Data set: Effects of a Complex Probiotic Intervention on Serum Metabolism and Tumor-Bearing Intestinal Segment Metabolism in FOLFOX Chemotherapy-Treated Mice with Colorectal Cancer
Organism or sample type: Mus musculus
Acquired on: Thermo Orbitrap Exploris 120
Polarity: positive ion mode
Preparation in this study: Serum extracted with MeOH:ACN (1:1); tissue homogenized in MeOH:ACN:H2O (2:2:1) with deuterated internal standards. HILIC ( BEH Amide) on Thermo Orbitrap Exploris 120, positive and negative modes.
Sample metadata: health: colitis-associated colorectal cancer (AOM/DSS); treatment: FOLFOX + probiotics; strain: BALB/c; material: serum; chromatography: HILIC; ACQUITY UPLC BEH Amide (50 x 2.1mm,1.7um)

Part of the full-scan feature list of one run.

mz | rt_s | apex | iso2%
725.560 | 28 | 2.1e6 | -
118.086 | 28 | 2.1e6 | -
306.264 | 28 | 2.0e6 | -
675.544 | 28 | 1.5e6 | -
234.152 | 28 | 1.4e6 | -
256.175 | 28 | 1.3e6 | -
804.601 | 28 | 9.9e5 | -
77.951 | 28 | 7.9e5 | -
451.165 | 28 | 7.5e5 | -
78.399 | 28 | 6.3e5 | -
261.131 | 28 | 6.2e5 | -
448.343 | 28 | 4.2e5 | -
610.184 | 28 | 4.1e5 | -
90.410 | 28 | 3.5e5 | -
90.186 | 28 | 3.1e5 | -
78.287 | 29 | 2.3e6 | -
426.358 | 29 | 2.2e6 | -
820.585 | 29 | 1.9e6 | -
316.176 | 29 | 1.3e6 | -
758.641 | 29 | 7.7e5 | -
298.274 | 29 | 7.6e5 | -
759.626 | 29 | 4.8e5 | -
816.698 | 29 | 4.0e5 | -
684.203 | 29 | 3.9e5 | -
708.599 | 29 | 3.6e5 | -
748.616 | 29 | 3.1e5 | -
245.059 | 29 | 1.1e6 | -
185.128 | 29 | 1.0e6 | -
470.384 | 29 | 8.1e5 | -
728.575 | 29 | 7.9e5 | -
835.660 | 29 | 7.2e5 | -
864.587 | 29 | 6.5e5 | -
349.184 | 29 | 5.7e5 | -
365.157 | 29 | 5.4e5 | -
802.670 | 29 | 5.1e5 | -
246.152 | 29 | 4.9e5 | -
382.295 | 29 | 4.6e5 | -
335.221 | 29 | 3.7e5 | -
720.590 | 29 | 2.5e5 | -
365.232 | 30 | 2.3e6 | -
90.179 | 30 | 1.9e6 | -
788.518 | 30 | 5.6e5 | -
786.725 | 30 | 4.2e5 | -
158.012 | 30 | 3.1e5 | -
800.545 | 30 | 2.6e5 | -
822.539 | 30 | 2.5e5 | -
771.569 | 30 | 2.0e5 | -
84.397 | 31 | 3.4e6 | -
371.227 | 31 | 1.7e6 | -
538.432 | 31 | 1.6e6 | -
86.096 | 31 | 1.1e6 | -
409.183 | 31 | 7.2e5 | -
140.002 | 31 | 6.8e5 | -
177.066 | 31 | 6.1e5 | -
787.529 | 31 | 5.7e5 | -
140.118 | 31 | 3.9e5 | -
844.620 | 31 | 2.8e6 | -
86.952 | 31 | 2.7e6 | -
900.683 | 31 | 2.5e6 | -
842.605 | 31 | 1.1e6 | -
742.535 | 31 | 7.3e5 | -
745.557 | 31 | 5.0e5 | -
90.957 | 32 | 3.0e6 | -
87.842 | 32 | 2.7e6 | -
866.661 | 32 | 2.4e6 | -
88.290 | 32 | 1.8e6 | -
453.210 | 32 | 1.2e6 | -
764.559 | 32 | 1.1e6 | -
840.588 | 32 | 1.0e6 | -
85.175 | 33 | 2.0e6 | -
208.653 | 33 | 1.2e6 | -
774.543 | 33 | 3.0e6 | -
811.524 | 33 | 2.3e6 | -
91.177 | 33 | 2.2e6 | -
88.066 | 33 | 1.2e6 | -
91.288 | 33 | 1.1e6 | -
202.652 | 33 | 9.3e5 | -
88.178 | 33 | 5.6e5 | -
201.645 | 34 | 1.6e6 | -
842.662 | 34 | 1.4e6 | -
90.403 | 35 | 2.1e6 | -
793.554 | 35 | 1.7e6 | -
794.567 | 35 | 1.5e6 | -
88.958 | 35 | 7.8e5 | -
87.736 | 35 | 2.6e6 | -
196.652 | 35 | 1.3e6 | -
193.356 | 35 | 5.4e5 | -
85.843 | 36 | 2.5e6 | -
87.398 | 36 | 2.3e6 | -
719.580 | 36 | 1.7e6 | -
85.955 | 36 | 1.2e6 | -
189.639 | 36 | 1.0e6 | -
190.143 | 36 | 9.0e5 | -
189.645 | 37 | 2.6e6 | -
784.078 | 37 | 2.2e6 | -
771.066 | 37 | 2.1e6 | -
86.728 | 37 | 1.9e6 | -
189.767 | 37 | 1.5e6 | -
608.388 | 37 | 1.3e6 | -
84.062 | 37 | 1.2e6 | -
